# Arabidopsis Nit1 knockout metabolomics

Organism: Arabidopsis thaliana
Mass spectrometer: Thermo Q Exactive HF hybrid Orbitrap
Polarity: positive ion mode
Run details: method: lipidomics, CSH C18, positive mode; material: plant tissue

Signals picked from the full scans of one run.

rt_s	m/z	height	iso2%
661	392.7787	5.0e5	-
662	317.1153	5.2e5	-
662	562.5356	1.2e6	6
662	463.4303	8.1e5	-
662	324.2172	7.7e5	-
663	844.7919	8.9e5	31
663	395.3679	8.2e5	-
663	726.7137	6.7e5	11
663	327.3050	6.7e5	-
663	839.7055	5.4e5	-
663	325.2897	5.3e5	-
665	302.1449	1.8e6	-
665	850.5975	1.4e6	19
665	780.7602	8.5e5	-
666	425.8020	3.7e6	-
666	913.7785	1.7e6	27
666	613.5719	6.5e5	-
666	214.1020	1.4e6	-
667	323.1970	5.2e5	-
667	279.1455	5.0e5	-
668	1047.8932	5.3e5	-
668	990.9390	5.1e5	-
668	409.3836	5.0e5	-
668	397.3834	4.4e6	-
668	562.5355	7.5e5	-
669	141.0006	4.4e6	-
669	163.1331	1.8e6	-
670	1020.8759	5.1e6	32
670	904.8342	4.0e6	24
670	953.8103	2.6e6	26
670	1025.8310	2.2e6	29
670	747.6088	1.4e6	18
670	681.6345	1.2e6	15
670	909.7869	1.1e6	24
670	878.8184	8.8e5	11
670	547.5156	7.5e5	-
670	870.8073	6.9e5	21
670	327.3049	5.3e5	-
671	935.8053	2.8e6	27
671	1000.8495	2.0e6	30
671	961.8208	3.0e6	23
671	768.7599	5.7e5	-
672	404.7785	2.1e6	-
672	808.5501	2.8e6	13
674	858.8076	2.5e6	22
674	863.7629	5.2e5	-
675	982.8808	1.1e6	27
675	884.8224	6.0e5	45
675	279.1528	1.1e6	-
676	613.5717	1.5e6	-
676	917.8012	6.2e5	-
676	630.5984	5.1e5	-
677	141.0006	3.9e6	-
677	722.6825	3.6e6	12
677	915.7943	2.6e6	-
677	727.6379	1.8e6	16
677	913.8490	8.1e5	-
678	1006.8966	1.5e6	36
678	614.5748	6.6e5	-
678	846.8078	4.7e6	18
678	413.8020	2.9e6	-
678	424.7942	1.4e6	-
678	870.8073	8.1e5	-
678	551.5559	8.0e5	-
678	851.7631	7.2e5	22
678	826.5973	7.2e5	-
678	411.7862	7.0e5	-
679	131.1626	2.8e6	-
680	236.0731	1.4e6	-
681	141.0006	4.4e6	-
682	903.7943	3.0e6	22
682	858.8077	2.8e6	24
682	226.9516	8.5e5	-
682	863.7628	8.3e5	24
682	414.2701	7.7e5	-
682	982.8818	5.5e5	41
682	698.6613	5.2e5	-
682	925.8537	4.9e5	-
684	214.1056	6.9e5	-
684	806.5345	7.0e5	-
684	403.7707	5.6e5	-
685	911.8423	4.5e6	8
685	784.5498	4.4e6	12
685	392.7784	3.4e6	-
685	915.7938	1.6e6	-
686	851.7628	9.1e5	-
687	846.8076	2.1e6	24
687	545.5089	2.0e6	9
687	214.1021	1.6e6	-
687	144.1749	6.9e5	-
687	950.8732	5.7e5	-
689	997.8148	1.1e6	32
689	1003.8973	8.6e5	-
689	244.2169	7.6e5	-
689	244.4676	5.9e5	-
689	244.2250	4.9e5	-
690	698.6614	1.7e6	15
690	425.8020	1.5e6	-
690	850.5972	5.9e5	-
690	958.8812	3.1e6	-
692	963.8367	1.0e6	-
692	880.8339	4.9e5	-
692	932.8655	2.0e6	19
692	984.8970	1.1e6	38
692	960.8877	9.1e5	-
692	216.9230	7.7e5	-
692	937.8203	7.0e5	-
692	906.8491	6.2e5	25
692	323.1970	5.5e5	-
693	317.1152	5.2e5	-
693	279.1776	5.4e5	-
695	397.3833	1.0e6	-
695	413.2667	3.3e6	-
695	404.7784	1.3e6	-
695	796.7914	7.7e5	-
695	279.1415	5.8e5	-
695	338.3421	5.8e5	-
696	191.0705	1.6e6	-
696	808.5499	1.5e6	15
696	917.8093	8.2e5	-
696	912.8543	3.6e6	27
696	891.7936	2.2e6	23
696	1059.0005	1.8e6	30
696	613.5717	1.6e6	-
696	853.7780	6.8e5	-
698	848.8229	4.0e6	21
698	551.5556	7.4e5	-
698	630.5984	6.5e5	-
698	888.8453	2.3e6	-
698	380.2799	7.3e5	-
698	984.8961	1.1e6	29
698	387.3823	8.6e5	-
698	145.1014	7.2e5	-
698	732.6624	6.8e5	-
699	147.1170	4.5e6	-
699	175.1484	4.2e6	-
699	1078.0223	3.9e6	-
699	135.1169	3.6e6	-
699	149.1327	2.2e6	-
699	219.2110	2.2e6	-
699	189.1640	2.1e6	-
699	724.7737	2.1e6	-
699	181.1762	2.0e6	-
699	259.2423	1.8e6	-
699	287.2736	1.7e6	-
699	233.2268	1.7e6	-
699	229.1954	1.6e6	-
699	273.2579	1.5e6	-
699	217.1952	1.4e6	-
699	285.2580	1.4e6	-
699	247.2423	1.3e6	-
699	133.1012	1.3e6	-
699	360.8281	1.2e6	-
699	245.2267	1.1e6	-
699	181.4269	1.0e6	-
699	301.2894	8.6e5	-
699	201.1641	8.2e5	-
699	299.2737	7.7e5	-
699	737.6961	7.5e5	-
699	271.2424	6.7e5	-
699	159.1171	6.5e5	-
699	193.1954	6.5e5	-
699	378.1759	1.1e6	-
700	707.6722	2.0e6	-
700	313.2891	1.6e6	-
700	163.1483	1.0e6	-
700	148.1204	6.5e5	-
700	131.0856	6.2e5	-
700	261.2582	5.4e5	-
700	367.3368	5.4e5	-
701	372.3612	4.2e6	-
701	181.1710	3.1e6	-
701	203.1796	2.3e6	-
701	181.4218	1.7e6	-
701	938.8703	1.6e6	-
701	215.1797	1.4e6	-
701	367.4088	1.3e6	-
701	371.3130	1.3e6	-
701	360.8358	1.0e6	-
701	162.1361	7.6e5	-
701	179.1796	6.6e5	-
701	738.7012	6.2e5	-
701	257.2267	2.9e6	-
701	386.3782	1.9e6	-
701	205.1955	1.3e6	-
701	371.3064	8.3e5	-
701	304.2119	8.3e5	-
701	241.1954	6.1e5	-
701	708.6742	1.1e6	-
702	751.7084	8.6e5	-
702	731.6597	3.6e6	-
702	745.6276	1.0e6	-
702	939.8722	1.0e6	-
702	447.3476	5.8e5	-
703	836.8233	3.2e6	-
703	837.8264	2.8e6	-
703	812.5804	2.3e6	-
703	406.7939	1.0e6	-
703	826.5958	5.9e5	-
703	912.8540	1.5e6	-
703	413.8017	8.3e5	-
704	214.1014	1.2e6	-
705	952.8860	3.9e6	31
705	931.8256	1.6e6	24
705	613.5718	9.5e5	-
705	891.7946	9.2e5	-
705	698.6612	2.3e6	-
705	244.7209	6.6e5	-
705	957.8401	5.8e5	-
705	1000.8351	5.3e5	-
705	244.9717	4.9e5	-
707	279.1528	9.0e5	-
707	982.9153	8.6e5	-
707	999.8302	5.6e5	-
707	784.5499	2.1e6	-
707	392.7784	1.4e6	-
707	1005.9154	8.0e5	47
708	214.1015	1.5e6	-
708	874.8389	1.1e6	-
709	919.8252	1.5e6	22
709	619.6185	1.5e6	12
709	545.5091	1.0e6	-
710	324.2172	6.5e5	-
710	226.9516	5.8e5	-
710	413.2668	2.7e6	3
710	960.8970	1.3e6	20
710	908.8658	1.3e6	28
710	971.8571	1.1e6	35
710	167.0341	7.4e5	-
710	216.9231	6.1e5	-
710	987.9161	5.1e5	-
711	214.1020	1.4e6	-
712	986.9138	6.9e5	-
713	940.8859	2.3e6	24
713	1049.9040	3.2e6	32
713	749.6970	1.9e6	19
713	850.8387	7.5e5	-
713	766.7233	8.2e5	-
714	163.1331	1.9e6	-
714	824.8235	1.7e6	19
714	214.0743	7.8e5	-
714	1047.9586	3.1e6	-
714	551.5556	7.5e5	-
714	840.6128	5.8e5	-
714	420.8098	5.2e5	-
716	876.8545	8.4e5	19
716	1127.0634	2.2e6	43
717	784.5498	1.3e6	-
717	812.5811	1.2e6	-
717	369.3522	1.2e6	-
717	392.7784	9.3e5	-
717	406.7942	7.3e5	-
717	952.9075	5.8e5	-
717	914.8702	4.8e6	-
717	864.8544	2.9e6	23
717	985.8726	2.3e6	26
717	890.8703	1.1e6	-
717	613.5718	9.5e5	-
717	1008.9422	6.6e5	-
717	409.3835	6.5e5	-
717	341.3209	6.3e5	-
717	327.3049	5.7e5	-
717	259.2422	5.1e5	-
717	381.3520	5.0e5	-
718	698.6610	4.7e6	15
718	619.6185	3.2e6	10
718	477.4465	9.3e5	-
718	238.7209	8.9e5	-
718	636.6450	7.1e5	-
718	217.1952	6.6e5	-
718	238.9717	6.3e5	-
718	238.7286	5.2e5	-
718	1020.2871	5.1e5	-
719	1017.7868	1.2e6	-
719	1006.9365	1.6e6	-
719	921.8407	1.3e6	-
720	1020.9488	1.7e6	37
720	868.6443	1.4e6	-
720	904.8849	1.4e6	29
720	434.8254	1.0e6	-
720	545.5089	1.0e6	-
720	999.8875	6.1e5	-
720	988.9275	5.6e5	-
721	766.7235	1.1e6	-
722	1054.7988	2.8e6	-
722	749.6967	2.6e6	19
722	1051.9201	2.6e6	32
722	1054.2986	1.2e6	-
722	1025.3152	1.0e6	-
722	968.9173	1.1e6	31
722	1026.8141	7.1e5	-
723	687.6815	1.0e6	-
723	902.8700	8.1e5	-
723	878.8700	5.3e5	-
723	1091.3080	2.2e6	-
723	852.8548	7.6e5	-
724	1062.3248	1.2e6	-
724	397.3835	6.5e5	-
724	160.0230	7.2e5	-
725	1113.0115	1.6e6	-
725	1128.8173	4.3e6	-
725	681.6345	3.0e6	18
725	896.6749	2.4e6	15
725	613.5717	1.9e6	-
725	1128.3177	1.8e6	-
725	448.8411	1.7e6	-
725	279.1527	1.2e6	-
725	698.6613	1.1e6	-
725	429.3733	9.4e5	-
725	1098.8341	7.4e5	-
725	1100.8337	7.4e5	-
725	1013.9029	6.7e5	-
725	630.5986	5.0e5	-
725	918.9013	5.1e6	27
725	619.6185	3.7e6	13
725	636.6454	1.1e6	-
725	987.8883	9.6e5	-
725	947.8566	8.4e5	27
725	897.8409	6.5e5	-
726	434.8256	8.1e5	-
726	868.6443	7.7e5	-
726	1165.3261	2.1e6	-
726	1136.3435	1.6e6	-
726	545.5093	7.6e5	-
726	1053.9349	5.4e5	-
726	546.5126	5.0e5	-
727	451.3580	6.6e5	-
727	749.6967	2.6e6	19
727	1027.9202	1.5e6	32
727	932.9156	1.4e6	30
727	766.7240	1.2e6	-
727	1173.3524	1.2e6	-
728	687.6816	1.3e6	18
728	958.9309	6.3e5	-
728	543.4933	9.2e5	-
728	956.9167	5.6e5	-
728	209.0812	2.4e6	-
728	535.4309	2.0e6	12
728	924.7074	1.1e6	17
728	930.9013	1.0e6	-
728	462.8570	9.0e5	-
729	1115.0274	2.2e6	36
729	896.6746	1.2e6	20
729	429.3733	8.1e5	-
729	339.3052	5.3e5	-
729	996.9490	4.2e6	34
729	1036.9807	2.3e6	35
729	448.8411	1.2e6	-
729	1008.9705	1.0e6	-
729	880.8847	5.1e5	-
730	946.9328	2.6e6	24
730	445.3682	2.5e6	-
730	613.5717	1.9e6	11
730	681.6349	1.7e6	12
730	619.6186	1.0e6	-
730	975.8888	7.5e5	-
730	1015.9209	5.2e5	-
731	920.9171	3.4e6	23
731	397.3835	9.9e5	-
731	1077.0113	3.6e6	35
732	986.9636	2.3e6	-
732	749.6969	9.5e5	-
732	621.5252	7.3e5	-
732	924.7056	4.9e5	-
732	687.6815	1.1e6	-
732	1091.0267	1.3e6	32
732	985.9524	6.4e5	-
732	1024.9793	5.3e5	-
733	233.1126	7.2e5	-
733	1037.0010	5.4e5	-
733	214.0743	7.8e5	-
734	998.9644	4.3e6	32
734	1065.0112	1.1e6	37
734	1038.9960	2.8e6	30
734	214.0804	1.9e6	-
734	214.0779	1.8e6	-
735	948.9479	9.4e5	-
735	1079.0278	2.3e6	39
735	130.1614	7.3e5	-
735	1014.9949	5.9e5	-
736	988.9799	1.1e6	-
736	397.3834	8.9e5	-
736	689.5885	5.9e5	-
736	850.6185	1.8e6	22
736	1119.0587	5.3e5	-
737	216.0948	1.2e6	-
737	1026.9957	1.9e6	59
737	132.1385	9.3e5	-
738	211.1939	1.5e6	-
738	976.9810	1.2e6	-
738	1133.0732	6.0e5	-
738	627.5722	2.3e6	-
738	1107.0585	1.8e6	37
738	338.3421	9.4e5	-
738	1017.0118	9.0e5	-
738	682.6382	8.9e5	-
739	367.3364	1.6e6	-
739	225.2096	1.0e6	-
739	393.2910	8.6e5	-
739	338.2333	6.9e5	-
